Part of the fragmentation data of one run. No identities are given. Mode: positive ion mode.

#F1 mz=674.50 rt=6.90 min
Ion m/z = 206.9819 429.0909 430.0843 616.3821 617.3666 653.3452 654.3458 655.3438 656.3643 657.3578 657.3900 658.3176 658.3855 659.2982 662.3770 663.2881 666.3292 669.2372 669.3333 670.3280 671.3398 672.3387
intensity = 176 188 114 171 124 116 1000 355 834 173 92 124 92 88 80 144 81 81 101 595 260 448

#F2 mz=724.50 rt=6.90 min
Ion m/z = 479.1262 546.1942 617.2971 654.3527 686.3315 701.3146 701.3556 702.3094 703.2685 707.2964 708.2702 710.2748 710.3630 711.2839 713.2739 715.2908 715.4019 716.3732 717.4409 718.4183 719.3799 720.4075
intensity = 193 206 291 268 230 371 294 264 216 278 217 1000 217 343 435 313 515 249 250 283 457 267

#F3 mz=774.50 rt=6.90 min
Ion m/z = 206.9808 429.0769 503.1071 727.4528 753.4106 755.3777 756.3885 757.2922 758.2272 758.3441 759.2289 760.2119 761.2523 762.2238 764.2197 764.4092 765.4154 767.3724 769.3705 769.4763 771.4020 772.4023
intensity = 339 391 512 337 602 737 367 625 976 368 954 563 864 474 478 1000 958 459 677 458 435 522

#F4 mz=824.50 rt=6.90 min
Ion m/z = 112.8933 206.9809 355.0624 573.3116 602.1828 801.3750 802.2067 806.3261 806.9513 807.3199 808.4386 809.4296 810.2827 810.4234 812.4871 814.2552 814.4084 815.2692 817.3693 818.9094 819.4521 820.3859
intensity = 412 473 422 787 400 396 659 598 595 962 397 1000 398 663 664 664 503 837 666 436 639 839

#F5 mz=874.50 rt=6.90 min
Ion m/z = 851.7134 852.0482 852.3887 852.4935 857.4818 858.3764 859.0540 859.7233 861.3837 861.5236 862.2574 862.5480 863.2605 863.5259 864.4802 864.7007 865.6354 866.5409 867.4336 868.4241 870.3660 872.3550
intensity = 251 306 172 211 200 252 185 317 266 1000 373 467 374 159 160 240 159 361 186 253 186 161

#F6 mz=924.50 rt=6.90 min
Ion m/z = 112.8959 206.9819 285.1099 878.4633 905.5017 905.5445 906.2670 906.4122 906.5313 907.2330 907.5692 911.8797 912.2252 913.4355 914.2258 916.3416 917.4448 918.4974 920.3816 920.7286 921.4141 922.0354
intensity = 298 352 309 412 395 553 606 316 262 262 550 397 319 238 368 631 421 1000 690 211 844 316

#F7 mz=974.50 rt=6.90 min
Ion m/z = 206.9831 495.1132 951.0912 951.6251 952.4636 955.4078 956.2324 958.2516 959.9966 966.8423 967.1914 967.5347 967.8680 968.1869 968.4944 972.5991 974.5037
intensity = 200 234 257 306 326 307 206 205 259 293 1000 224 295 347 276 448 209

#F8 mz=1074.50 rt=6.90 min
Ion m/z = 285.1015 762.3439 1020.5444 1041.4301 1052.6624 1054.4225 1055.3674 1057.3136 1058.9628 1059.0808 1062.0579 1062.3064 1063.4298 1063.4943 1063.7363 1064.4432 1065.9458 1070.3027 1070.4414 1070.7847 1071.1270 1071.4874
intensity = 487 372 430 435 437 437 766 438 877 497 830 439 498 439 989 989 440 551 771 1000 387 387

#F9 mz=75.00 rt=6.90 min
Ion m/z = 53.0012 53.0396 55.0533 56.0513 57.0591 58.0316 59.0506 60.0509 60.0820 61.0365 65.0380 67.0569 69.0454 70.0651 72.0807 73.0657
intensity = 120 31 66 35 50 49 1000 85 40 103 31 21 149 64 43 22

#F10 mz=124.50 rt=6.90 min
Ion m/z = 55.0551 58.0662 59.0501 59.0739 65.0394 69.0707 70.0666 72.0806 73.0654 77.0387 79.0560 86.0959 91.0550 107.0767 114.0661 114.0915 115.0584 115.0951 116.0661 118.0863 119.0892 121.0272
intensity = 102 409 278 123 125 87 86 91 128 104 91 109 131 102 100 1000 100 72 92 760 89 127

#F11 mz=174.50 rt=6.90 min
Ion m/z = 59.0496 72.0449 91.0553 93.0690 114.0560 115.0563 117.0598 118.0669 120.0824 133.0659 135.0468 135.1118 142.0668 143.0732 144.0823 146.0617 147.0633 149.0250 159.1136 162.1142 163.0423 170.0975
intensity = 232 829 264 408 314 476 479 1000 219 216 507 223 234 637 324 900 305 721 407 864 381 218

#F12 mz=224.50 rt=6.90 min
Ion m/z = 59.0607 60.0814 91.0545 115.0542 117.0648 118.0657 119.0689 130.0656 142.0646 143.0736 144.0813 145.0842 146.0610 147.0637 149.0250 159.0810 170.0604 188.0713 189.0747 190.0773 205.1620 220.1840
intensity = 32 129 42 77 86 415 76 31 71 111 272 70 817 148 88 52 158 1000 262 35 125 41

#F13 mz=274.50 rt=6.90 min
Ion m/z = 57.0693 89.0593 107.0484 116.1059 120.0803 121.0281 132.0993 133.0841 135.0801 136.0779 149.0227 150.0264 175.1028 205.0849 210.0518 226.0259 239.1451 253.1733 258.1079 266.1727 269.1272 270.2758
intensity = 24 28 50 40 48 32 25 48 50 35 1000 110 23 67 45 41 28 28 33 84 50 25

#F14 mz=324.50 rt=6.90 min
Ion m/z = 87.0440 89.0608 131.0720 133.0864 146.0625 163.0975 175.0337 188.0701 189.0749 199.1677 207.1237 247.1469 283.1794 290.1864 297.1584 301.1440 305.1550 308.1981 317.1200 319.1343 321.1317 322.1359
intensity = 193 332 208 436 358 494 198 867 187 196 270 1000 469 403 304 230 368 228 195 372 744 196

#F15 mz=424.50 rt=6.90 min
Ion m/z = 133.0860 206.9854 207.0311 269.1281 295.1048 336.1552 341.0169 351.2068 385.1601 401.2390 403.1643 404.2238 405.1531 406.1631 407.1594 408.2440 409.2080 411.2208 418.2734 419.1346 420.2537 421.1787
intensity = 192 115 151 109 181 118 130 131 152 174 182 190 1000 305 271 116 246 116 170 151 124 170

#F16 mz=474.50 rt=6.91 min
Ion m/z = 147.0675 207.0318 221.0855 281.0516 341.0217 342.0207 343.0194 369.1233 370.1304 429.0907 430.0889 445.1207 446.1219 447.1198 451.1915 453.1628 459.1804 461.2765 462.1453 462.2894 465.1756 467.1982
intensity = 231 266 419 219 986 295 211 281 211 759 262 1000 344 280 436 221 231 219 288 197 355 308

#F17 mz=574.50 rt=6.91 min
Ion m/z = 320.1683 389.1806 417.2097 475.2921 543.2568 551.2856 553.2501 555.2381 555.3034 556.2816 557.2147 557.2819 559.2565 560.2837 561.2726 562.2765 563.2695 565.2466 567.2114 569.2197 571.2549 572.3475
intensity = 137 136 265 134 120 134 226 671 245 349 294 259 904 300 1000 182 250 132 145 261 308 307

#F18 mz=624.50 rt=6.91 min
Ion m/z = 281.0554 355.0708 356.0754 357.0704 531.3150 532.3060 601.2667 610.1844 610.3159 611.1883 611.2717 612.1932 612.3396 613.1910 613.2657 614.3594 615.2558 615.3646 616.3736 617.2720 617.3686 618.3802
intensity = 107 442 110 111 130 108 239 617 107 504 385 337 195 169 117 216 237 109 1000 130 273 126

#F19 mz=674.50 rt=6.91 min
Ion m/z = 206.9822 355.0683 429.0869 616.3788 617.3788 638.3507 653.3519 654.3378 655.3409 656.3641 657.2728 657.3544 658.3271 659.2958 659.3629 660.3052 661.2778 661.7859 662.2848 670.3283 671.3317 672.3436
intensity = 66 96 144 135 91 66 112 1000 444 871 99 328 121 76 88 67 112 82 61 619 279 638

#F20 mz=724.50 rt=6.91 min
Ion m/z = 112.8953 206.9792 545.2869 593.2384 701.2740 702.3477 703.2863 703.3752 706.3447 707.3409 708.3112 710.2549 711.2547 711.3010 712.2685 713.4269 714.3308 715.3314 716.3848 717.4001 718.3722 719.3785
intensity = 421 582 497 467 693 533 780 644 671 427 590 1000 647 379 434 459 782 515 407 379 916 571

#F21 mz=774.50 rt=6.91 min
Ion m/z = 751.4041 753.3864 753.4303 754.4998 756.3653 756.8562 757.3434 758.2190 759.2350 759.8819 760.2069 761.2264 761.4043 762.2020 763.3216 763.3776 765.2288 765.3962 766.4126 767.3962 769.5105 772.2647
intensity = 258 203 278 185 176 167 167 1000 335 185 297 307 204 344 168 196 168 494 315 260 204 327

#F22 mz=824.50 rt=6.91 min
Ion m/z = 206.9835 285.1024 543.2740 552.5421 573.3231 574.3151 656.3798 659.2303 745.3987 768.4056 782.3560 803.3541 803.4660 805.3998 806.3264 808.4130 809.4440 810.4278 811.4372 819.2845 819.4741 820.4611
intensity = 733 658 560 598 1000 577 752 548 622 666 597 832 681 721 802 834 839 608 532 578 693 733

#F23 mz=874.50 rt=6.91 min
Ion m/z = 774.4562 851.7054 852.0508 852.3718 859.0441 859.3810 859.7123 861.1624 861.3241 861.5115 862.2746 862.5392 863.2578 863.5222 864.2574 865.4439 866.4534 867.3443 869.2869 869.3918 871.6334 872.2927
intensity = 668 321 467 872 292 761 381 466 524 1000 762 759 618 292 352 643 322 526 351 351 821 857

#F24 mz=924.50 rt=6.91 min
Ion m/z = 112.8973 114.8952 206.9829 900.7327 902.5095 905.4775 906.2161 907.2790 907.5780 908.1763 908.4394 908.9314 910.2646 910.5500 911.1297 913.3605 914.2612 919.3926 920.3434 920.4278 921.4048 922.0374
intensity = 536 342 583 658 439 554 333 807 660 367 478 367 1000 368 368 589 295 517 296 856 895 592

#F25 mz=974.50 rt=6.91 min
Ion m/z = 951.0925 951.3930 954.4598 956.9716 957.0808 959.0128 959.4984 960.1371 961.3015 964.7461 966.1810 966.8439 967.1781 967.5194 967.8463 968.1793 968.4478 972.5169 972.5957
intensity = 289 452 342 326 216 288 252 324 252 252 217 254 437 1000 728 253 325 290 255

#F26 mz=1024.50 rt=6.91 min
Ion m/z = 998.7225 1000.8132 1001.4522 1003.8177 1004.4203 1005.1081 1005.7650 1006.1177 1006.8035 1010.2981 1011.0793 1011.7620 1012.0977 1012.3505 1014.0236 1014.3336 1015.6130 1017.7316 1017.7677 1018.0921 1018.6284 1019.4418
intensity = 422 563 423 423 423 954 353 780 494 425 571 354 1000 637 496 429 426 355 639 355 355 640

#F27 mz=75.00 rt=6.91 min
Ion m/z = 51.0217 53.0021 53.0365 55.0548 58.0276 59.0493 60.0448 60.0798 60.9862 61.0357 65.0393 69.0412 70.0637 72.0405 72.0820
intensity = 40 125 44 69 21 1000 108 54 29 141 30 138 39 35 31

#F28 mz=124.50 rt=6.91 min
Ion m/z = 55.0553 58.0657 59.0483 59.0719 65.0392 69.0697 70.0666 72.0824 73.0653 77.0384 79.0546 81.0671 91.0549 109.0849 111.0793 114.0924 115.0939 117.0696 118.0866 119.0881 121.0282 122.0992
intensity = 180 603 256 234 201 132 102 139 215 195 108 90 149 97 94 1000 116 104 752 107 160 99

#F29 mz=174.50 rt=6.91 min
Ion m/z = 65.0373 72.0437 73.0643 103.0493 105.0672 114.0556 115.0547 117.0610 118.0648 119.0774 133.0644 135.0459 142.0668 143.0727 144.0805 146.0614 147.0654 149.0251 159.1125 162.1139 163.0388 170.0614
intensity = 184 791 211 233 304 267 582 321 1000 216 247 501 250 398 320 820 212 394 295 647 268 200

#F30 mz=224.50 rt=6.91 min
Ion m/z = 59.0604 60.0806 115.0555 117.0643 118.0663 119.0687 130.0676 142.0661 143.0738 144.0818 145.0852 146.0609 147.0638 149.0241 159.0903 160.0770 165.0582 170.0614 188.0712 189.0742 205.1587 220.1829
intensity = 42 162 72 49 427 78 73 72 141 283 53 823 145 61 34 34 34 200 1000 253 95 31

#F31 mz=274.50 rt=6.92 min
Ion m/z = 107.0477 116.1059 120.0778 121.0282 133.0841 135.0786 136.0732 149.0220 150.0252 161.0971 182.0554 201.0465 205.0846 210.0533 226.0250 253.1565 254.2483 265.1457 266.1720 267.1813 268.1064 269.1237
intensity = 34 29 32 40 60 35 21 1000 95 22 28 20 71 28 44 31 21 37 75 22 36 42

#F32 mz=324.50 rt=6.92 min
Ion m/z = 87.0429 89.0599 131.0722 133.0869 146.0606 163.0956 177.1135 188.0701 195.1227 206.9867 207.1221 247.1477 251.1512 283.1774 290.1879 297.1557 301.1404 305.1612 308.1979 319.1382 320.2012 321.1348
intensity = 223 645 172 1000 184 440 599 582 184 174 262 875 181 410 250 201 224 176 244 195 231 634

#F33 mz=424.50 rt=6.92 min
Ion m/z = 133.0875 207.0303 295.1019 336.1596 351.1987 391.1953 397.2123 401.2404 402.2556 404.2265 405.1519 406.1537 407.1664 408.2401 409.2032 418.2547 419.1285 420.1383 420.1920 421.1561 421.1974 422.1655
intensity = 141 116 162 122 167 114 122 224 154 456 1000 186 272 106 156 157 182 100 176 136 121 129

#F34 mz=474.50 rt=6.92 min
Ion m/z = 147.0649 207.0315 221.0859 247.1429 281.0476 295.1063 341.0171 342.0169 343.0112 369.1230 429.0901 430.0939 431.0912 445.1233 446.1224 447.1263 455.1848 459.1711 463.1536 465.1706 467.1812 469.1878
intensity = 226 229 434 217 190 266 1000 313 260 322 504 331 230 938 342 279 196 207 203 325 371 208

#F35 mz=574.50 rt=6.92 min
Ion m/z = 206.9808 320.1706 417.2141 426.2503 505.3007 525.2518 543.2587 553.2441 555.2369 556.3052 557.2238 557.2799 559.2607 560.2615 561.2701 562.2856 563.2830 565.2515 569.2132 571.2417 572.2508 572.3408
intensity = 134 118 157 116 135 114 116 244 727 357 205 255 915 244 1000 325 231 261 307 387 144 432

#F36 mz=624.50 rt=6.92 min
Ion m/z = 221.0846 281.0511 355.0709 356.0695 357.0740 601.2317 602.2353 610.1838 611.1896 611.2670 612.1870 612.3464 613.2095 614.1829 614.3561 615.2685 616.3695 617.2878 617.3732 618.3689 620.3387 622.3193
intensity = 144 108 358 135 96 169 114 877 716 181 388 151 206 138 244 127 1000 107 331 119 104 94

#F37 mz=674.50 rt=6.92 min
Ion m/z = 341.0231 429.0920 430.0743 616.3773 633.3539 634.3028 638.3534 652.3416 653.3757 654.3340 655.3399 656.3546 657.3655 658.3089 658.3513 659.2431 660.3046 663.3704 668.3066 670.3251 671.3217 672.3393
intensity = 68 95 66 97 78 81 78 61 68 1000 346 575 262 82 79 112 109 70 100 471 268 615

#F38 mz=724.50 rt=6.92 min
Ion m/z = 389.1263 683.4120 701.2625 702.3246 703.3369 703.8095 704.3593 706.4299 707.3433 710.2596 710.8241 711.3212 713.2985 714.3190 714.8082 714.8531 715.3461 716.3335 717.4114 719.3906 720.3710 721.3946
intensity = 287 291 422 386 791 386 329 404 589 1000 516 593 277 295 278 296 538 407 758 557 838 428

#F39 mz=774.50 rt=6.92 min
Ion m/z = 429.0959 750.4509 751.4208 755.3766 757.2059 757.3336 758.2258 758.3521 759.2306 760.2295 761.2322 761.3510 763.2218 764.2165 764.4353 765.4271 766.2199 766.4239 767.4088 768.4336 769.3047 769.4272
intensity = 646 899 417 646 369 695 951 460 1000 602 789 369 554 743 793 957 371 723 813 419 464 512

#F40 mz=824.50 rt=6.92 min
Ion m/z = 206.9832 473.1597 573.3152 574.3134 603.2127 633.2605 802.3578 803.4435 805.3500 807.3889 808.3641 808.7040 809.4496 810.3846 811.4004 812.3690 816.3792 816.8566 819.3815 819.4745 821.3992 822.4161
intensity = 522 490 867 432 353 361 385 356 459 461 872 644 1000 409 642 358 361 668 645 801 830 412

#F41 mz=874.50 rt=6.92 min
Ion m/z = 206.9783 750.5521 764.3029 851.1543 851.7057 852.0427 852.3638 852.7352 856.5023 859.0393 859.3750 859.6906 861.5239 862.2756 862.5347 863.5048 864.7136 865.3497 865.5391 870.4102 871.6381 872.3748
intensity = 220 289 291 273 862 1000 673 343 274 554 398 483 967 277 277 379 781 225 276 242 209 523

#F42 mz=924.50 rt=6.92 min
Ion m/z = 112.8952 206.9790 902.5477 904.4239 905.3538 905.5474 906.2263 906.2798 907.2703 907.9524 908.4536 909.4412 910.5161 912.8735 914.5944 916.3727 919.3256 919.5095 920.4007 920.5105 921.3385 922.2681
intensity = 448 542 463 501 401 464 599 466 796 465 1000 966 401 403 466 467 740 642 605 401 468 402

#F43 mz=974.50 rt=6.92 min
Ion m/z = 866.6291 951.1327 951.3878 952.0892 954.9368 955.7138 957.4629 958.5974 960.4771 961.3293 962.4359 966.8516 967.1903 967.3518 967.5303 967.8604 968.4210 972.6718
intensity = 285 356 198 395 198 356 278 198 240 420 239 761 1000 239 442 240 399 240

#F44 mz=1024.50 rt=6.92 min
Ion m/z = 1003.7471 1004.1051 1004.4407 1004.7678 1005.1292 1005.4680 1005.7412 1006.1170 1006.4801 1008.2388 1008.8936 1009.2345 1009.6922 1010.6976 1012.3706 1012.7248 1013.1415 1013.4240 1015.3453 1017.0988 1018.7319 1019.0431
intensity = 332 365 699 431 499 1000 799 732 396 331 595 595 500 662 670 633 331 400 501 398 903 532

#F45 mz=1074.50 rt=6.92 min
Ion m/z = 1053.4236 1056.3003 1058.1592 1060.5420 1061.4923 1063.4661 1064.1401 1064.3331 1064.4919 1064.8307 1065.1810 1065.4966 1066.0107 1068.1250 1068.3590 1068.8715 1070.7838 1071.1270 1071.7960 1072.1630 1072.3047 1072.8228
intensity = 230 276 323 232 231 671 534 462 1000 583 187 818 416 420 281 185 398 234 469 278 371 821

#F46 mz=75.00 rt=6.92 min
Ion m/z = 51.0224 52.8474 53.0018 53.0401 55.0550 56.0490 57.0354 58.0299 58.0697 59.0499 60.0484 60.0831 61.0316 65.0406 67.0544 69.0448 70.0660 72.0447 72.0812 73.0634
intensity = 23 23 117 32 77 39 73 81 47 1000 138 25 138 45 30 133 27 44 61 20

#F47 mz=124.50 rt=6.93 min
Ion m/z = 55.0543 58.0657 59.0502 59.0731 61.0378 65.0397 69.0705 70.0670 72.0818 73.0657 77.0391 79.0551 91.0556 96.0826 107.0751 109.0115 114.0919 115.0947 118.0863 121.0286 122.0319 122.0976
intensity = 92 402 182 210 76 148 88 101 136 224 103 102 137 99 81 73 830 84 1000 160 80 74

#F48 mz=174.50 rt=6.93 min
Ion m/z = 72.0438 73.0646 91.0543 114.0533 115.0529 116.0600 117.0621 118.0639 133.0625 135.0423 135.1044 142.0651 143.0716 144.0801 146.0594 149.0239 159.1119 162.1127 163.0355 163.1181 167.1118 170.0609
intensity = 1000 424 399 475 673 336 373 999 366 516 256 318 623 430 960 936 511 809 406 268 272 314

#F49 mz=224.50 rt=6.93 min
Ion m/z = 59.0606 60.0806 91.0552 115.0554 117.0625 118.0666 119.0693 127.0561 130.0677 132.0826 142.0662 143.0745 144.0812 145.0886 146.0609 147.0641 149.0246 159.0929 170.0617 188.0715 189.0746 205.1599
intensity = 46 99 35 94 85 483 71 37 91 37 94 142 280 44 1000 105 103 41 210 976 176 101

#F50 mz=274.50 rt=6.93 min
Ion m/z = 57.0691 89.0595 107.0481 116.1068 120.0801 121.0289 132.0994 133.0877 135.0788 149.0228 150.0262 161.0974 205.0848 210.0513 226.0249 239.1517 253.1647 266.1722 267.1743 269.1245
intensity = 26 33 22 32 54 44 27 28 40 1000 128 27 92 45 38 21 20 73 22 47

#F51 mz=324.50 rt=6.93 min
Ion m/z = 87.0460 89.0602 133.0874 134.0896 146.0630 163.0983 177.1141 178.1165 188.0707 191.0116 221.1399 239.1492 247.1463 251.1508 265.1457 283.1758 290.1903 297.1544 301.1469 305.1619 308.2057 321.1329
intensity = 75 726 1000 88 87 67 523 64 220 63 192 160 190 82 87 158 84 113 73 67 83 129

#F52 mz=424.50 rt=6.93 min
Ion m/z = 131.0751 133.0851 149.0238 195.1196 207.0327 221.0846 295.1020 336.1555 341.0189 351.2012 401.2414 403.1557 404.2146 405.1549 406.1565 407.1542 409.2069 411.2232 412.2599 419.1368 420.1897 421.1765
intensity = 128 177 168 136 187 137 127 179 127 159 235 174 237 1000 138 343 347 143 160 184 196 170

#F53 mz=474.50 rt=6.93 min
Ion m/z = 147.0652 207.0333 221.0828 247.1414 281.0532 295.1018 341.0176 342.0210 343.0168 369.1214 429.0902 430.0956 431.0852 445.1185 446.1188 447.1175 453.1848 460.1674 461.2802 465.1814 467.1869 471.2625
intensity = 175 182 271 193 189 287 1000 232 227 270 625 234 218 790 343 184 169 199 225 406 231 172

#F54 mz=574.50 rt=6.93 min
Ion m/z = 417.2112 505.3149 506.3136 550.2607 551.2192 553.2484 555.2314 556.2893 557.2391 557.2898 558.2568 559.2496 559.3135 560.2654 561.2690 562.2739 563.2695 565.2454 567.2127 569.2260 571.2258 572.3477
intensity = 132 163 118 124 138 262 956 305 494 129 190 651 163 277 1000 326 240 317 125 396 314 329

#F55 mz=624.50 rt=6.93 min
Ion m/z = 221.0819 281.0517 355.0697 356.0723 357.0690 527.2909 531.3210 598.3559 603.2476 610.1882 611.1810 611.2659 612.1898 612.2812 613.1839 613.2648 614.3528 615.2717 616.3719 617.2779 617.3784 618.3762
intensity = 159 104 403 160 127 131 123 112 104 754 384 160 297 127 179 129 213 145 1000 138 278 136

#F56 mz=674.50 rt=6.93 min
Ion m/z = 221.0865 341.0223 429.0839 430.0928 616.3749 638.3272 652.2534 652.3384 654.3386 655.3417 656.3585 657.2550 657.3640 658.3673 659.2729 660.3346 665.2284 665.3602 670.3269 671.3265 672.3320 672.8556
intensity = 88 128 137 109 97 106 92 96 1000 490 845 125 275 151 100 100 85 97 609 211 641 94

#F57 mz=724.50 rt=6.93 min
Ion m/z = 561.1693 638.3538 654.3341 701.2997 702.3170 705.3041 705.4357 707.3979 708.2610 708.3719 709.3834 710.2568 710.7795 711.2509 714.3505 715.3793 716.3130 716.3969 719.2913 719.3905 720.3353 722.3196
intensity = 322 342 653 360 879 361 449 384 588 341 406 1000 542 612 523 591 457 342 454 319 318 502

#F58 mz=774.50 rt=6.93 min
Ion m/z = 206.9814 281.0572 741.4236 750.4185 751.4513 753.4224 755.3865 758.2453 759.2216 759.2864 760.2770 761.2116 762.3461 764.2104 764.4254 765.4226 766.4208 767.4481 769.3768 769.4601 770.3542 771.3646
intensity = 361 441 331 334 400 403 538 454 538 385 319 419 403 321 1000 710 656 863 306 354 407 390

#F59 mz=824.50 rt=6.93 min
Ion m/z = 473.1717 602.2088 642.1917 783.3793 801.3497 804.4443 805.4506 807.2675 807.4281 808.2971 809.4036 809.4714 810.4302 812.8867 816.1272 816.3935 816.6284 817.3151 817.4716 819.4449 820.3329 821.3517
intensity = 309 437 287 277 320 884 424 304 767 281 345 526 563 363 363 404 1000 243 365 245 368 429

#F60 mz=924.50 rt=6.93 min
Ion m/z = 112.8938 250.9131 856.4658 868.2649 902.4338 904.3246 905.5972 906.3987 908.2936 909.0306 909.2235 909.4431 909.6305 910.4825 912.3044 912.8069 917.3964 920.4289 920.5412 921.4069 921.5056 922.0122
intensity = 417 551 613 533 450 720 450 811 451 546 722 683 452 452 410 547 816 915 908 364 364 1000

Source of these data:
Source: Homo sapiens
Instrument: TripleTOF 5600+
Method: SWATH positive mode
Clinical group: NASH with hepatocellular carcinoma
Material: serum
Project: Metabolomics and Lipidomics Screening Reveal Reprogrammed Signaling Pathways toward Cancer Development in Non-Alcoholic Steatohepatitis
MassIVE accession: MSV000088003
